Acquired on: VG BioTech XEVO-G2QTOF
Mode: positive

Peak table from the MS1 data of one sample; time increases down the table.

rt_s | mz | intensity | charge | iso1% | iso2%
170 | 567.244 | 6.6e2 | - | - | -
170 | 351.141 | 5.3e2 | - | - | -
170 | 400.109 | 8.3e2 | - | - | -
170 | 659.150 | 6.3e2 | - | - | -
170 | 662.156 | 4.8e2 | - | - | -
170 | 407.209 | 7.4e2 | - | - | -
170 | 450.200 | 9.6e2 | - | - | -
170 | 207.100 | 7.3e2 | - | - | -
170 | 183.092 | 7.3e2 | - | - | -
170 | 121.065 | 4.7e2 | - | - | -
170 | 913.276 | 4.5e2 | - | - | -
170 | 692.170 | 1.0e3 | - | - | -
170 | 705.158 | 7.3e2 | - | - | -
170 | 474.104 | 7.1e2 | - | - | -
170 | 318.156 | 6.7e2 | - | - | -
171 | 1416.375 | 4.5e2 | - | - | -
171 | 400.105 | 6.7e2 | - | - | -
171 | 499.124 | 6.5e2 | - | - | -
171 | 454.171 | 5.3e2 | - | - | -
171 | 273.063 | 4.5e2 | - | - | -
171 | 726.220 | 6.5e2 | - | - | -
171 | 518.147 | 4.6e2 | - | - | -
171 | 661.169 | 1.2e3 | - | - | -
171 | 1417.400 | 1.0e3 | - | - | -
171 | 706.153 | 4.4e2 | - | - | -
171 | 179.034 | 7.8e2 | - | - | -
171 | 450.199 | 7.0e2 | - | - | -
171 | 273.061 | 4.5e2 | - | - | -
171 | 762.119 | 4.3e2 | - | - | -
171 | 158.081 | 4.9e2 | - | - | -
172 | 337.092 | 5.0e2 | - | - | -
172 | 674.155 | 4.9e2 | - | - | -
172 | 487.128 | 1.0e3 | - | - | -
172 | 450.191 | 4.8e2 | - | - | -
172 | 341.068 | 4.7e2 | - | - | -
172 | 693.193 | 6.2e2 | - | - | -
172 | 1419.417 | 4.5e2 | - | - | -
172 | 736.164 | 6.9e2 | 2 | 60 | -
172 | 689.171 | 5.4e2 | - | - | -
172 | 1419.397 | 4.5e2 | - | - | -
172 | 662.170 | 4.3e2 | - | - | -
172 | 747.152 | 6.9e2 | 1 | 39 | 24
172 | 726.227 | 6.3e2 | - | - | -
172 | 619.255 | 4.8e2 | - | - | -
172 | 1417.354 | 9.9e2 | - | - | -
172 | 158.959 | 7.1e2 | - | - | -
172 | 1415.387 | 7.0e2 | - | - | -
172 | 499.121 | 6.5e2 | - | - | -
172 | 518.136 | 4.5e2 | - | - | -
172 | 726.215 | 4.6e2 | 1 | 73 | -
173 | 516.116 | 1.0e3 | - | - | -
173 | 416.217 | 5.1e2 | - | - | -
173 | 619.247 | 8.3e2 | - | - | -
173 | 444.249 | 7.9e2 | - | - | -
173 | 444.243 | 1.0e3 | - | - | -
173 | 248.129 | 8.8e2 | - | - | -
173 | 663.343 | 5.5e2 | 1 | 56 | -
173 | 242.138 | 5.1e2 | - | - | -
173 | 1415.366 | 8.1e2 | 1 | 56 | -
173 | 499.129 | 7.4e2 | - | - | -
173 | 747.151 | 5.5e2 | - | - | -
173 | 225.111 | 5.7e2 | - | - | -
173 | 663.321 | 4.3e2 | - | - | -
173 | 708.177 | 1.2e3 | - | - | -
174 | 437.138 | 5.4e2 | - | - | -
174 | 663.335 | 8.0e2 | - | - | -
174 | 416.210 | 4.4e2 | - | - | -
174 | 1418.380 | 6.4e2 | - | - | -
174 | 693.199 | 8.8e2 | - | - | -
174 | 402.580 | 5.1e2 | - | - | -
174 | 711.190 | 7.5e2 | - | - | -
174 | 516.125 | 9.8e2 | - | - | -
174 | 487.122 | 1.2e3 | 1 | 24 | -
174 | 517.148 | 7.0e2 | - | - | -
174 | 708.203 | 6.2e2 | - | - | -
174 | 437.145 | 5.5e2 | - | - | -
175 | 706.174 | 5.8e2 | - | - | -
175 | 157.122 | 4.4e2 | - | - | -
175 | 280.118 | 1.4e3 | - | - | -
175 | 1417.410 | 5.7e2 | - | - | -
175 | 747.159 | 5.0e2 | - | - | -
175 | 711.190 | 4.9e2 | - | - | -
175 | 594.250 | 4.4e2 | 1 | 25 | -
175 | 531.111 | 5.4e2 | - | - | -
175 | 667.229 | 7.2e2 | - | - | -
176 | 266.108 | 4.4e2 | - | - | -
176 | 629.154 | 4.7e2 | - | - | -
176 | 414.176 | 5.8e2 | - | - | -
176 | 726.216 | 4.6e2 | - | - | -
176 | 684.233 | 1.3e3 | - | - | -
176 | 261.145 | 4.8e2 | - | - | -
176 | 705.180 | 7.5e2 | - | - | -
176 | 685.226 | 4.6e2 | 1 | 33 | -
176 | 266.102 | 6.4e2 | - | - | -
176 | 280.121 | 4.6e2 | - | - | -
176 | 147.081 | 5.7e2 | - | - | -
176 | 181.052 | 5.1e2 | - | - | -
177 | 407.126 | 5.4e2 | - | - | -
177 | 705.169 | 1.0e3 | - | - | -
177 | 189.092 | 5.2e2 | - | - | -
177 | 466.103 | 5.2e2 | - | - | -
177 | 234.135 | 6.7e2 | - | - | -
177 | 659.155 | 5.6e2 | - | - | -
178 | 165.091 | 5.3e2 | - | - | -
178 | 465.115 | 6.7e2 | - | - | -
178 | 251.139 | 9.3e2 | - | - | -
178 | 182.986 | 4.3e2 | - | - | -
178 | 388.158 | 6.7e2 | - | - | -
178 | 151.075 | 5.0e2 | - | - | -
178 | 207.065 | 4.4e2 | - | - | -
178 | 127.074 | 4.7e2 | - | - | -
178 | 707.173 | 9.8e2 | - | - | -
178 | 181.049 | 5.3e2 | - | - | -
178 | 707.195 | 8.7e2 | - | - | -
179 | 353.087 | 6.7e2 | - | - | -
179 | 628.154 | 7.6e2 | - | - | -
179 | 710.213 | 8.4e2 | - | - | -
179 | 153.055 | 4.7e2 | - | - | -
179 | 659.163 | 4.7e2 | - | - | -
179 | 207.065 | 5.9e2 | - | - | -
179 | 447.111 | 6.0e2 | - | - | -
179 | 658.140 | 5.7e2 | - | - | -
179 | 594.257 | 5.3e2 | - | - | -
180 | 649.231 | 4.3e2 | - | - | -
180 | 649.213 | 7.3e2 | - | - | -
180 | 692.203 | 5.1e2 | 1 | 54 | -
180 | 186.957 | 4.3e2 | - | - | -
180 | 130.967 | 5.2e2 | - | - | -
180 | 710.201 | 1.1e3 | - | - | -
180 | 707.169 | 7.6e2 | 1 | 47 | -
181 | 251.143 | 4.8e2 | - | - | -
181 | 141.958 | 4.6e2 | - | - | -
181 | 266.158 | 6.4e2 | - | - | -
181 | 387.153 | 4.7e2 | - | - | -
181 | 579.210 | 7.5e2 | 1 | 34 | -
181 | 197.081 | 5.2e2 | - | - | -
181 | 365.139 | 6.6e2 | - | - | -
181 | 658.147 | 6.3e2 | - | - | -
181 | 130.159 | 5.4e2 | - | - | -
182 | 347.123 | 4.9e2 | - | - | -
182 | 447.117 | 6.5e2 | - | - | -
182 | 518.137 | 4.4e2 | - | - | -
182 | 251.135 | 4.2e2 | - | - | -
182 | 658.169 | 6.7e2 | - | - | -
182 | 478.151 | 5.3e2 | - | - | -
182 | 295.057 | 4.8e2 | - | - | -
182 | 251.145 | 4.5e2 | - | - | -
182 | 535.147 | 7.0e2 | - | - | -
182 | 149.074 | 5.0e2 | - | - | -
182 | 499.131 | 4.7e2 | - | - | -
182 | 443.230 | 4.7e2 | - | - | -
183 | 251.139 | 5.2e2 | - | - | -
183 | 659.152 | 4.8e2 | - | - | -
183 | 318.155 | 5.9e2 | - | - | -
183 | 659.171 | 4.6e2 | - | - | -
183 | 165.046 | 4.4e2 | - | - | -
183 | 454.018 | 5.2e2 | - | - | -
183 | 153.127 | 5.1e2 | - | - | -
183 | 579.205 | 6.1e2 | - | - | -
183 | 710.208 | 5.1e2 | - | - | -
184 | 1117.187 | 6.5e2 | - | - | -
184 | 358.110 | 4.8e2 | - | - | -
184 | 762.117 | 6.1e2 | - | - | -
184 | 601.076 | 5.1e2 | - | - | -
184 | 395.063 | 4.7e2 | - | - | -
184 | 551.124 | 7.7e2 | - | - | -
184 | 728.168 | 7.0e2 | 2 | 61 | -
184 | 561.112 | 8.8e2 | - | - | -
184 | 914.195 | 4.4e2 | - | - | -
184 | 1116.207 | 1.4e3 | - | - | -
184 | 558.114 | 1.3e3 | 2 | 64 | -
184 | 763.113 | 1.3e3 | - | - | -
184 | 913.723 | 4.8e2 | - | - | -
185 | 270.006 | 6.6e2 | - | - | -
185 | 728.179 | 6.5e2 | - | - | -
185 | 763.119 | 1.3e3 | - | - | -
185 | 181.086 | 1.2e3 | - | - | -
185 | 395.062 | 5.5e2 | - | - | -
185 | 735.158 | 5.4e2 | - | - | -
185 | 913.197 | 8.3e2 | 2 | 83 | -
185 | 499.117 | 4.6e2 | - | - | -
185 | 1117.209 | 1.4e3 | 1 | 57 | -
185 | 515.119 | 9.6e2 | - | - | -
185 | 135.044 | 5.9e2 | - | - | -
185 | 601.087 | 9.2e2 | 1 | 23 | -
185 | 401.164 | 9.0e2 | 1 | 24 | -
185 | 708.186 | 5.4e2 | - | - | -
185 | 764.118 | 5.3e2 | - | - | -
185 | 728.661 | 4.9e2 | - | - | -
185 | 731.181 | 4.6e2 | 1 | 28 | -
185 | 558.108 | 1.2e3 | - | - | -
185 | 914.205 | 6.4e2 | - | - | -
186 | 913.212 | 7.1e2 | 2 | 131 | -
186 | 1118.198 | 6.0e2 | - | - | -
186 | 578.263 | 4.7e2 | - | - | -
186 | 728.674 | 4.4e2 | - | - | -
186 | 737.161 | 5.1e2 | 2 | 60 | -
186 | 658.159 | 5.1e2 | - | - | -
186 | 558.617 | 8.2e2 | - | - | -
186 | 179.034 | 9.1e2 | - | - | -
